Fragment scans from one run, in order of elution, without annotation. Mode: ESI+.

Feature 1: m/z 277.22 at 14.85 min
{"MZ": [81.001, 109.032, 123.048, 137.063, 141.001, 149.023, 151.078, 158.994, 161.099, 176.985, 177.005, 193.125, 219.047, 235.169, 249.188],
 "rel_int": [184, 223, 38, 23, 23, 999, 40, 30, 26, 21, 66, 38, 67, 22, 46]}

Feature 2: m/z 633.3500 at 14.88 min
{"MZ": [133.086, 149.096, 151.112, 157.086, 167.071, 167.107, 169.122, 173.060, 175.076, 177.091, 177.114, 178.094, 179.107, 193.122, 195.102, 196.105, 197.117, 239.128, 240.131, 241.143],
 "rel_int": [160, 121, 82, 22, 22, 37, 21, 42, 22, 182, 31, 20, 119, 70, 210, 29, 168, 999, 172, 329]}

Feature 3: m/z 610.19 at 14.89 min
{"MZ": [133.086, 149.045, 151.112, 167.056, 167.070, 173.060, 176.094, 177.113, 179.107, 197.117, 198.121, 221.084, 225.043, 227.201, 228.204, 239.095, 239.127, 240.095, 241.143, 242.147, 268.978, 285.010, 285.112, 286.010, 287.008, 299.062, 300.062, 303.020, 344.976, 355.070, 356.071, 357.069, 373.081, 415.037, 418.995, 419.995],
 "rel_int": [200, 37, 62, 84, 32, 58, 27, 50, 111, 230, 29, 41, 35, 999, 105, 221, 67, 42, 258, 44, 35, 328, 27, 76, 31, 230, 56, 33, 55, 402, 135, 60, 26, 23, 89, 28]}

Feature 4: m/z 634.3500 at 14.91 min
{"MZ": [131.086, 133.086, 149.096, 151.112, 167.107, 169.122, 173.060, 177.091, 178.094, 179.107, 193.122, 195.102, 196.105, 197.117, 239.128, 240.131, 241.144, 242.147],
 "rel_int": [21, 104, 141, 82, 41, 27, 32, 184, 25, 117, 75, 205, 27, 172, 999, 167, 347, 38]}

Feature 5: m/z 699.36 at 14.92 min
{"MZ": [149.060, 149.096, 151.112, 152.115, 153.091, 157.086, 167.071, 169.102, 169.122, 173.060, 175.076, 177.113, 179.107, 180.110, 197.097, 197.117, 198.121, 215.107, 217.086, 225.043, 225.091, 225.112, 227.201, 228.204, 239.127, 240.132, 241.143, 242.147, 243.151, 285.111, 287.128, 437.238, 487.252, 699.356],
 "rel_int": [16, 14, 85, 29, 17, 15, 25, 34, 26, 69, 26, 38, 158, 54, 33, 251, 100, 23, 16, 15, 20, 24, 677, 112, 63, 15, 395, 177, 26, 18, 20, 15, 19, 999]}

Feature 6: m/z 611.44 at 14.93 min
{"MZ": [133.086, 149.045, 151.112, 167.056, 167.070, 169.101, 173.060, 177.113, 179.107, 197.097, 197.117, 198.121, 221.084, 225.043, 227.200, 228.204, 239.095, 239.127, 240.095, 241.090, 241.144, 242.147, 268.978, 285.009, 286.010, 287.008, 299.062, 300.062, 301.059, 303.020, 344.976, 355.070, 356.070, 357.068, 418.995, 419.996],
 "rel_int": [256, 40, 42, 91, 35, 41, 73, 59, 54, 49, 92, 38, 50, 32, 999, 165, 229, 34, 54, 34, 110, 49, 47, 379, 105, 59, 240, 68, 44, 42, 61, 431, 171, 103, 98, 41]}

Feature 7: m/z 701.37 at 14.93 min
{"MZ": [149.060, 149.096, 151.112, 153.091, 167.070, 169.101, 173.060, 175.076, 177.113, 179.106, 185.096, 195.081, 197.097, 197.117, 213.091, 215.107, 217.086, 225.091, 225.112, 227.201, 228.204, 239.127, 241.122, 241.143, 242.147, 269.154, 285.111, 287.128, 315.159, 341.176, 359.187, 393.213, 487.248, 505.264, 699.357, 701.372],
 "rel_int": [14, 18, 17, 16, 33, 25, 53, 21, 38, 31, 12, 14, 34, 37, 26, 23, 13, 23, 32, 562, 95, 50, 15, 51, 13, 41, 20, 19, 28, 16, 22, 13, 16, 12, 341, 999]}

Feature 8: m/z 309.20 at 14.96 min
{"MZ": [71.086, 98.985, 149.023, 150.027, 177.055, 178.058, 239.095, 309.203],
 "rel_int": [58, 62, 999, 119, 162, 21, 27, 91]}

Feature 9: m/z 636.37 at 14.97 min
{"MZ": [133.086, 149.096, 151.112, 152.115, 153.091, 157.086, 167.071, 169.122, 173.060, 175.075, 177.090, 177.115, 178.095, 179.107, 180.110, 181.086, 195.102, 196.106, 197.117, 198.121, 219.138, 225.111, 239.128, 240.131, 241.143, 242.147, 243.149, 634.423],
 "rel_int": [174, 56, 255, 33, 24, 23, 40, 69, 63, 26, 66, 29, 23, 356, 63, 27, 58, 27, 472, 71, 22, 38, 302, 183, 999, 181, 21, 33]}

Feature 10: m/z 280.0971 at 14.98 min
{"MZ": [57.071, 81.001, 90.948, 109.032, 113.060, 116.964, 118.943, 136.953, 141.000, 148.990, 149.023, 150.027, 160.990, 161.992, 177.005, 179.000, 180.003, 197.011, 219.048],
 "rel_int": [165, 25, 51, 24, 22, 21, 388, 362, 26, 21, 999, 91, 371, 25, 31, 805, 57, 28, 25]}

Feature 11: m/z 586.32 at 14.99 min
{"MZ": [123.117, 133.086, 134.089, 149.060, 153.091, 159.065, 165.073, 167.071, 169.101, 171.117, 173.060, 175.076, 176.093, 177.112, 179.107, 187.112, 197.096, 197.117, 215.107, 216.123, 217.086, 217.126, 225.091, 227.201, 228.204, 229.206, 239.128, 241.122, 243.101, 243.139, 259.133, 269.117, 285.111, 287.128, 288.131, 303.160],
 "rel_int": [41, 314, 25, 24, 27, 42, 32, 46, 64, 24, 86, 31, 29, 82, 26, 22, 115, 28, 73, 327, 32, 48, 109, 999, 197, 24, 24, 38, 41, 27, 71, 56, 31, 155, 32, 48]}

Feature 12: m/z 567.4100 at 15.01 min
{"MZ": [133.086, 134.089, 149.060, 151.112, 167.070, 169.101, 171.117, 173.060, 175.076, 176.094, 177.114, 179.107, 187.112, 197.097, 197.117, 215.107, 217.122, 219.138, 225.091, 227.201, 228.204, 235.133, 239.128, 241.122, 241.144, 242.147, 259.133, 269.117, 281.175, 285.111, 287.127, 303.157, 307.153, 380.168, 534.268, 535.268],
 "rel_int": [379, 26, 26, 29, 45, 81, 31, 71, 30, 43, 73, 53, 25, 127, 74, 85, 37, 43, 91, 999, 156, 27, 29, 50, 72, 32, 56, 46, 33, 37, 74, 26, 39, 82, 257, 89]}

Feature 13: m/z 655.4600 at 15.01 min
{"MZ": [151.112, 152.115, 167.070, 169.101, 169.122, 173.060, 175.076, 177.113, 179.107, 180.110, 187.112, 197.096, 197.117, 198.121, 215.107, 219.138, 225.091, 225.112, 227.200, 228.204, 239.127, 241.122, 241.143, 242.147, 259.133, 269.117, 287.127, 303.159],
 "rel_int": [73, 21, 37, 67, 24, 76, 22, 51, 127, 56, 27, 117, 225, 103, 61, 23, 81, 25, 999, 160, 39, 29, 310, 183, 51, 42, 60, 22]}

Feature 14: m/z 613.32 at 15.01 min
{"MZ": [133.086, 151.112, 167.056, 167.070, 169.101, 171.116, 173.060, 177.114, 179.107, 187.112, 197.096, 197.117, 215.107, 219.138, 225.092, 227.201, 228.204, 239.093, 239.126, 240.094, 241.122, 241.144, 259.133, 269.117, 285.009, 286.009, 287.007, 287.127, 299.062, 300.061, 303.160, 355.070, 356.070, 357.068, 611.304, 613.319],
 "rel_int": [309, 30, 32, 37, 97, 28, 70, 57, 48, 32, 147, 45, 79, 35, 117, 999, 173, 64, 38, 36, 52, 59, 67, 49, 120, 57, 52, 70, 68, 42, 28, 102, 85, 72, 799, 602]}

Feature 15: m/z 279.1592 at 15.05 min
{"MZ": [57.071, 72.938, 81.001, 90.948, 109.032, 116.948, 118.943, 123.048, 136.953, 141.000, 149.023, 150.027, 151.078, 160.990, 161.992, 177.005, 179.000, 180.003, 197.011, 219.048],
 "rel_int": [182, 25, 164, 47, 163, 22, 373, 24, 311, 22, 999, 99, 29, 375, 20, 42, 828, 55, 27, 23]}

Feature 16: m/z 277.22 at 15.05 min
{"MZ": [81.001, 95.016, 109.032, 123.048, 137.063, 149.023, 151.078, 158.994, 161.099, 167.034, 176.985, 177.005, 193.125, 219.048, 249.188],
 "rel_int": [183, 20, 225, 37, 22, 999, 39, 34, 28, 21, 21, 77, 35, 43, 52]}

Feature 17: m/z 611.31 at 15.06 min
{"MZ": [133.086, 151.112, 167.056, 169.101, 173.060, 177.115, 179.107, 180.110, 197.096, 197.117, 198.121, 215.107, 219.138, 225.092, 227.201, 228.204, 239.095, 239.128, 240.096, 241.143, 242.147, 259.133, 268.977, 285.009, 286.010, 287.008, 287.127, 299.061, 300.062, 301.059, 344.976, 355.070, 356.071, 357.067, 418.996, 611.304],
 "rel_int": [219, 59, 52, 44, 61, 36, 100, 42, 83, 170, 76, 41, 35, 56, 999, 150, 152, 35, 35, 221, 113, 31, 36, 252, 70, 42, 36, 171, 41, 29, 36, 280, 111, 76, 63, 780]}

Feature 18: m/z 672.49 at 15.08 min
{"MZ": [167.070, 169.101, 173.060, 175.076, 177.112, 197.096, 197.117, 215.107, 225.092, 227.201, 228.204, 239.128, 241.122, 241.144, 259.133, 269.117, 287.127, 303.160],
 "rel_int": [32, 45, 80, 24, 46, 87, 22, 49, 66, 999, 158, 46, 39, 26, 40, 37, 82, 30]}

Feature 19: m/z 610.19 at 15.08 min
{"MZ": [133.086, 149.045, 151.112, 157.086, 167.055, 167.071, 169.122, 173.060, 177.114, 179.107, 180.110, 197.117, 198.121, 219.137, 221.084, 227.201, 228.204, 239.095, 239.127, 240.096, 240.132, 241.143, 242.147, 268.977, 281.175, 285.009, 286.010, 287.007, 299.061, 300.062, 344.976, 355.070, 356.070, 357.067, 418.996, 419.995],
 "rel_int": [198, 40, 219, 32, 72, 28, 83, 52, 45, 378, 51, 808, 138, 30, 34, 627, 64, 224, 73, 45, 45, 999, 199, 40, 27, 348, 79, 36, 200, 48, 46, 378, 145, 48, 60, 35]}

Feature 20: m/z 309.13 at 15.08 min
{"MZ": [71.086, 98.985, 149.023, 150.027, 177.055, 178.058, 239.095, 309.131],
 "rel_int": [61, 61, 999, 121, 148, 24, 22, 71]}

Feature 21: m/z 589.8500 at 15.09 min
{"MZ": [123.117, 133.086, 149.096, 151.112, 157.086, 167.070, 167.107, 169.122, 173.059, 175.076, 177.090, 177.113, 178.094, 179.107, 180.110, 193.122, 195.102, 196.105, 197.117, 198.121, 219.138, 239.128, 240.131, 241.143, 242.147, 281.175],
 "rel_int": [100, 237, 119, 252, 27, 23, 45, 75, 56, 27, 141, 37, 27, 399, 23, 60, 176, 28, 568, 33, 46, 743, 124, 999, 74, 29]}

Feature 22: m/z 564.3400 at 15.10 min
{"MZ": [121.102, 123.117, 125.000, 133.086, 135.081, 149.096, 151.112, 157.086, 165.073, 167.071, 167.107, 169.122, 173.059, 175.076, 177.091, 177.112, 178.094, 179.107, 180.110, 193.122, 195.102, 196.105, 197.117, 198.121, 239.128, 240.131, 241.144, 242.147, 285.111, 307.153, 380.168, 534.267],
 "rel_int": [67, 37, 22, 289, 21, 100, 92, 22, 34, 45, 37, 34, 42, 41, 175, 71, 22, 158, 21, 43, 434, 70, 404, 46, 999, 200, 391, 57, 30, 21, 82, 307]}

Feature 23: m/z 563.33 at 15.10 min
{"MZ": [121.101, 123.117, 133.086, 149.096, 151.112, 157.086, 165.073, 167.070, 167.107, 169.123, 173.060, 175.075, 177.091, 177.112, 178.094, 179.107, 193.123, 195.102, 196.105, 197.117, 198.121, 239.128, 240.131, 241.144, 242.147, 285.111],
 "rel_int": [57, 31, 192, 96, 67, 25, 20, 25, 46, 23, 38, 36, 171, 40, 21, 121, 27, 433, 63, 302, 29, 999, 166, 300, 31, 24]}

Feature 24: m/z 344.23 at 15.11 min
{"MZ": [89.060, 98.985, 116.995, 133.086, 174.992, 176.989, 251.000, 252.997],
 "rel_int": [118, 999, 21, 87, 390, 81, 51, 31]}

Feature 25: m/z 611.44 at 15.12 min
{"MZ": [133.086, 149.045, 151.112, 167.056, 167.071, 169.101, 173.060, 177.115, 179.107, 180.110, 197.097, 197.118, 198.121, 215.107, 219.138, 221.083, 227.201, 228.204, 239.095, 239.127, 240.095, 241.090, 241.143, 242.147, 268.977, 285.009, 286.010, 287.007, 299.062, 300.062, 344.975, 355.070, 356.070, 357.067, 418.994, 419.994],
 "rel_int": [255, 36, 75, 75, 42, 33, 79, 52, 117, 51, 51, 219, 114, 28, 39, 45, 999, 167, 214, 46, 51, 31, 247, 151, 49, 360, 91, 52, 215, 65, 39, 388, 156, 89, 79, 32]}

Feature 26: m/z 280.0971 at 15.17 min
{"MZ": [57.071, 72.938, 81.001, 90.948, 109.032, 116.964, 118.943, 131.987, 136.953, 141.000, 148.991, 149.023, 150.027, 160.989, 161.992, 177.005, 179.000, 180.003, 197.011, 219.048],
 "rel_int": [156, 28, 24, 70, 21, 23, 470, 25, 441, 21, 26, 978, 98, 444, 26, 39, 999, 69, 36, 20]}

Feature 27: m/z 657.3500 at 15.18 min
{"MZ": [149.060, 149.096, 151.112, 153.091, 165.128, 167.071, 169.102, 173.060, 175.076, 177.113, 179.107, 185.096, 197.097, 197.117, 213.091, 215.107, 225.091, 225.112, 227.201, 228.204, 239.128, 241.142, 269.154, 270.157, 285.112, 287.128, 287.164, 297.149, 315.159, 316.163, 359.185, 360.188, 461.236, 655.330, 657.346],
 "rel_int": [16, 32, 19, 18, 48, 37, 26, 70, 19, 37, 28, 28, 37, 34, 15, 20, 19, 22, 720, 135, 34, 49, 188, 31, 16, 17, 51, 43, 162, 25, 124, 26, 17, 54, 999]}

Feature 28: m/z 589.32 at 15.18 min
{"MZ": [123.117, 133.086, 149.096, 151.112, 167.070, 169.122, 173.060, 177.088, 177.114, 179.107, 195.102, 197.117, 219.138, 239.128, 240.131, 241.143],
 "rel_int": [86, 180, 24, 247, 29, 89, 37, 23, 30, 384, 35, 629, 29, 155, 20, 999]}

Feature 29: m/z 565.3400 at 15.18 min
{"MZ": [121.102, 123.117, 125.001, 131.071, 133.086, 149.096, 151.112, 153.091, 157.086, 165.073, 167.070, 169.101, 169.122, 173.060, 175.076, 177.090, 177.113, 179.107, 180.110, 195.102, 196.105, 197.117, 198.121, 219.138, 227.201, 239.128, 240.131, 241.143, 242.147, 281.175, 285.111, 307.151, 380.168, 381.171, 534.267, 535.267],
 "rel_int": [28, 68, 29, 27, 330, 27, 214, 28, 25, 23, 56, 32, 88, 89, 36, 43, 68, 386, 46, 64, 41, 999, 145, 23, 652, 168, 114, 964, 174, 24, 31, 22, 130, 26, 392, 104]}

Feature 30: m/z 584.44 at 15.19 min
{"MZ": [133.086, 167.070, 169.101, 173.060, 177.113, 179.107, 197.096, 197.117, 211.148, 216.123, 227.201, 228.204, 239.128, 287.128],
 "rel_int": [140, 36, 26, 72, 36, 21, 27, 22, 25, 31, 999, 156, 23, 32]}

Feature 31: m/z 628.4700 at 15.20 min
{"MZ": [133.086, 167.070, 169.102, 173.060, 175.075, 177.113, 179.107, 197.097, 197.118, 211.148, 225.091, 227.201, 228.204, 239.127, 241.144, 287.127],
 "rel_int": [150, 39, 29, 82, 25, 39, 27, 32, 28, 29, 22, 999, 164, 37, 26, 34]}

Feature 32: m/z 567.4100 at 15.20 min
{"MZ": [123.117, 133.086, 134.090, 151.076, 151.112, 153.091, 165.073, 167.071, 169.101, 173.060, 175.076, 177.114, 179.107, 180.110, 191.143, 195.081, 197.097, 197.117, 198.121, 209.154, 219.138, 225.091, 227.200, 228.204, 239.128, 241.143, 242.147, 281.175, 285.112, 287.127, 307.153, 380.167, 481.260, 534.267, 535.269, 536.271],
 "rel_int": [30, 324, 28, 26, 57, 31, 29, 60, 40, 106, 32, 75, 83, 39, 27, 27, 56, 165, 90, 29, 53, 28, 999, 169, 41, 166, 119, 42, 29, 30, 29, 117, 28, 336, 112, 31]}

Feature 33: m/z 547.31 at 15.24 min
{"MZ": [114.063, 123.117, 125.000, 133.086, 149.060, 149.097, 151.112, 152.115, 165.073, 167.070, 169.087, 169.101, 169.122, 173.060, 175.075, 177.091, 177.112, 179.107, 180.110, 191.143, 193.122, 195.102, 197.117, 198.121, 209.153, 219.138, 225.112, 239.127, 240.131, 241.143, 242.147, 281.175, 285.112, 437.233, 505.261, 545.368],
 "rel_int": [177, 125, 20, 396, 23, 40, 378, 45, 48, 67, 21, 24, 125, 108, 54, 65, 48, 625, 64, 25, 37, 82, 853, 83, 21, 53, 21, 207, 39, 999, 212, 43, 22, 48, 24, 105]}

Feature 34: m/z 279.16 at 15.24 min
{"MZ": [81.001, 90.948, 109.032, 118.943, 136.953, 149.023, 150.027, 151.078, 158.994, 160.990, 161.992, 177.005, 179.000, 180.003, 197.011, 219.048, 249.188],
 "rel_int": [119, 29, 122, 152, 137, 794, 77, 21, 24, 419, 23, 48, 999, 65, 40, 27, 26]}

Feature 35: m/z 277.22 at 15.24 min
{"MZ": [81.001, 109.032, 123.048, 137.063, 149.023, 151.078, 158.994, 161.099, 167.034, 176.985, 177.005, 193.126, 219.048, 249.188],
 "rel_int": [181, 219, 33, 22, 999, 40, 38, 25, 20, 22, 84, 40, 40, 51]}

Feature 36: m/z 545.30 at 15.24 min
{"MZ": [113.060, 114.063, 123.117, 133.086, 149.096, 151.112, 167.070, 169.122, 173.060, 175.076, 177.088, 177.115, 179.107, 195.101, 197.117, 219.138, 239.128, 240.131, 241.143, 281.174],
 "rel_int": [999, 42, 46, 199, 23, 130, 22, 39, 30, 27, 28, 31, 203, 39, 311, 29, 140, 22, 435, 22]}

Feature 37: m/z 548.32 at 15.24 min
{"MZ": [114.063, 121.101, 123.117, 133.086, 135.081, 143.060, 149.060, 151.112, 152.115, 153.091, 163.148, 167.070, 169.101, 169.123, 173.060, 175.075, 177.114, 179.107, 180.110, 181.086, 197.117, 198.120, 211.148, 219.138, 225.042, 225.111, 239.094, 239.127, 241.143, 242.147, 285.111, 437.233, 546.365],
 "rel_int": [188, 21, 138, 345, 35, 21, 21, 357, 52, 37, 23, 87, 40, 91, 131, 21, 84, 560, 87, 21, 757, 100, 21, 54, 22, 37, 42, 57, 999, 179, 21, 22, 36]}

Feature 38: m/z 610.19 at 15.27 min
{"MZ": [133.086, 149.045, 151.112, 167.056, 167.070, 169.123, 173.060, 175.076, 177.113, 179.107, 180.111, 197.117, 198.121, 221.083, 225.043, 227.201, 228.204, 239.095, 239.126, 240.095, 241.091, 241.143, 242.147, 268.977, 285.010, 286.010, 299.062, 300.062, 303.020, 344.975, 355.070, 356.070, 357.068, 415.037, 418.995, 419.996],
 "rel_int": [241, 46, 230, 77, 38, 83, 90, 37, 46, 426, 54, 999, 157, 42, 43, 939, 93, 249, 40, 50, 33, 890, 179, 41, 409, 89, 241, 74, 30, 54, 460, 128, 73, 30, 81, 37]}

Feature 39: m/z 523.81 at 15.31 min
{"MZ": [113.060, 114.063, 133.086, 151.076, 151.112, 167.055, 167.070, 169.101, 173.060, 177.114, 179.106, 195.080, 197.096, 197.117, 198.120, 215.107, 219.138, 227.200, 228.204, 239.127, 241.086, 241.143, 242.147, 281.175, 285.110, 299.062, 300.062, 301.059, 302.060, 346.974, 407.815, 425.827, 426.829, 443.839, 445.311, 481.817],
 "rel_int": [853, 67, 300, 27, 23, 57, 45, 36, 74, 52, 45, 26, 54, 62, 25, 28, 49, 999, 165, 23, 23, 55, 25, 32, 34, 83, 76, 121, 52, 35, 35, 97, 29, 42, 25, 45]}

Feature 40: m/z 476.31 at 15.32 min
{"MZ": [103.076, 105.034, 106.052, 107.967, 109.065, 113.060, 114.063, 119.086, 121.065, 121.101, 123.117, 131.070, 133.086, 134.089, 135.081, 143.060, 149.096, 151.112, 153.091, 167.055, 167.070, 169.101, 169.123, 173.060, 175.075, 177.091, 177.112, 179.107, 195.102, 197.117, 225.043, 236.149, 239.095, 239.127, 241.143, 299.062],
 "rel_int": [38, 249, 43, 55, 27, 999, 75, 26, 34, 35, 37, 40, 879, 63, 35, 32, 31, 52, 29, 72, 78, 37, 26, 97, 86, 48, 167, 85, 85, 194, 86, 49, 87, 124, 104, 92]}

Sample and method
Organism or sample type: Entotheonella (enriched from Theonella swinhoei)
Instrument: Q Exactive
Title: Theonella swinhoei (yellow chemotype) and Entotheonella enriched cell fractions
